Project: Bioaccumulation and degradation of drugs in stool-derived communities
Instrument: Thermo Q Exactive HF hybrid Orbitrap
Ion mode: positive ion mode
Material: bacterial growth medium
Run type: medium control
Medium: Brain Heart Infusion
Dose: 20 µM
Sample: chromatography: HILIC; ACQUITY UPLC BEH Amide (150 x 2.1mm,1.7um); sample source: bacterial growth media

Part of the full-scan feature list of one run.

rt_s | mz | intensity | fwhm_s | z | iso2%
97 | 350.1691 | 4.6e5 | 6 | - | -
97 | 92.0373 | 4.2e5 | 28 | - | -
97 | 199.1442 | 4.0e5 | 7 | - | -
97 | 310.1761 | 3.9e5 | 4 | - | -
97 | 98.0716 | 3.8e5 | 9 | - | -
97 | 192.1497 | 3.6e5 | 5 | - | -
97 | 148.0969 | 3.3e6 | 8 | 1 | -
97 | 141.1023 | 3.0e6 | 6 | 1 | -
97 | 211.1078 | 2.2e6 | 3 | - | -
97 | 623.3402 | 1.2e6 | 5 | 1 | -
97 | 374.1745 | 9.8e5 | 5 | 1 | -
97 | 257.1283 | 9.5e5 | 6 | 1 | -
97 | 230.1400 | 5.9e5 | 24 | - | -
97 | 185.0922 | 5.9e5 | 8 | - | -
97 | 273.1596 | 5.6e5 | 4 | - | -
97 | 117.0661 | 4.3e5 | 5 | - | -
97 | 195.1229 | 4.0e5 | 56 | - | -
97 | 383.1676 | 3.9e5 | 5 | - | -
97 | 423.1321 | 3.7e5 | 3 | - | -
97 | 288.1918 | 3.4e5 | 6 | - | -
97 | 202.1439 | 3.4e5 | 8 | - | -
97 | 84.0812 | 2.5e6 | 10 | - | -
97 | 463.2415 | 1.9e6 | 4 | 1 | -
97 | 136.0904 | 1.7e6 | 1 | - | -
97 | 136.0698 | 1.2e6 | 5 | - | -
97 | 539.1801 | 8.1e5 | 4 | 1 | -
97 | 181.9883 | 7.4e5 | 27 | - | -
97 | 360.2130 | 6.6e5 | 20 | - | -
97 | 88.0761 | 6.4e5 | 10 | - | -
97 | 287.0697 | 5.1e5 | 4 | - | -
97 | 244.1311 | 3.8e5 | 5 | - | -
98 | 98.5124 | 1.8e6 | 13 | - | -
98 | 197.1285 | 1.3e6 | 5 | - | -
98 | 507.2430 | 1.1e6 | 4 | 1 | -
98 | 384.0854 | 6.4e5 | 6 | - | -
98 | 645.3217 | 3.9e5 | 5 | - | -
98 | 195.1493 | 1.6e6 | 7 | 1 | -
98 | 165.1024 | 1.5e6 | 6 | - | -
98 | 209.1285 | 1.1e6 | 7 | - | -
98 | 343.0589 | 9.5e5 | 8 | - | -
98 | 155.1179 | 8.8e5 | 6 | - | -
98 | 250.1287 | 5.2e5 | 7 | - | -
98 | 379.1064 | 4.9e5 | 5 | - | -
98 | 236.1646 | 4.0e5 | 7 | - | -
99 | 60.0450 | 4.6e6 | 34 | - | -
99 | 140.0819 | 2.2e6 | 5 | 1 | -
99 | 195.1130 | 2.1e6 | 4 | 1 | -
99 | 338.0798 | 1.6e6 | 5 | - | -
99 | 212.1282 | 1.4e6 | 9 | - | -
99 | 277.0133 | 1.3e6 | 4 | - | -
99 | 199.1886 | 1.0e6 | 67 | - | -
99 | 232.1446 | 9.5e5 | 6 | - | -
99 | 60.7828 | 6.1e5 | 5 | - | -
99 | 188.1646 | 6.0e5 | 8 | - | -
99 | 202.1227 | 5.6e5 | 56 | - | -
99 | 103.0546 | 4.8e5 | 7 | - | -
99 | 60.7838 | 4.7e5 | 5 | - | -
99 | 315.1706 | 3.4e5 | 9 | - | -
99 | 222.1126 | 4.4e6 | 7 | 1 | -
99 | 315.1451 | 1.2e6 | 6 | - | -
99 | 119.0354 | 9.6e5 | 9 | - | -
99 | 284.1606 | 9.5e5 | 7 | - | -
99 | 235.9867 | 8.6e5 | 4 | - | -
99 | 376.1868 | 7.3e5 | 6 | - | -
99 | 115.0868 | 7.0e5 | 5 | - | -
99 | 531.1563 | 6.6e5 | 7 | - | -
99 | 136.5076 | 6.4e5 | 5 | - | -
99 | 135.6183 | 6.3e5 | 4 | - | -
99 | 364.2232 | 6.1e5 | 4 | - | -
99 | 328.9155 | 5.9e5 | 12 | - | -
99 | 457.2657 | 5.8e5 | 10 | - | -
99 | 538.3233 | 5.6e5 | 3 | - | -
99 | 244.1182 | 4.5e5 | 5 | - | -
99 | 461.2065 | 3.6e5 | 3 | - | -
99 | 227.1501 | 1.2e6 | 5 | - | -
99 | 428.2142 | 1.1e6 | 3 | - | -
99 | 272.1606 | 5.8e5 | 10 | - | -
99 | 275.1603 | 5.5e5 | 9 | - | -
99 | 352.1730 | 4.4e5 | 3 | - | -
99 | 293.1473 | 4.2e5 | 3 | - | -
99 | 379.1538 | 3.4e5 | 3 | - | -
100 | 354.1345 | 3.8e6 | 3 | 1 | -
100 | 340.1691 | 1.1e6 | 3 | 1 | -
100 | 158.0925 | 6.9e5 | 3 | - | -
100 | 536.3081 | 4.7e5 | 7 | 1 | -
100 | 176.1071 | 3.8e5 | 7 | - | -
100 | 169.0609 | 1.9e6 | 4 | 1 | -
100 | 171.1129 | 9.3e5 | 6 | - | -
100 | 285.1439 | 5.6e5 | 7 | - | -
100 | 116.1072 | 5.6e5 | 8 | - | -
100 | 253.1548 | 5.1e5 | 6 | - | -
100 | 541.1230 | 5.0e5 | 3 | - | -
100 | 99.0556 | 4.3e5 | 5 | - | -
100 | 146.0965 | 3.8e5 | 7 | - | -
100 | 208.0695 | 3.8e5 | 2 | - | -
101 | 97.0764 | 3.4e6 | 5 | - | -
101 | 229.1183 | 2.1e6 | 8 | - | -
101 | 258.1351 | 1.9e6 | 2 | - | -
101 | 379.1726 | 1.3e6 | 2 | - | -
101 | 241.0617 | 1.3e6 | 2 | - | -
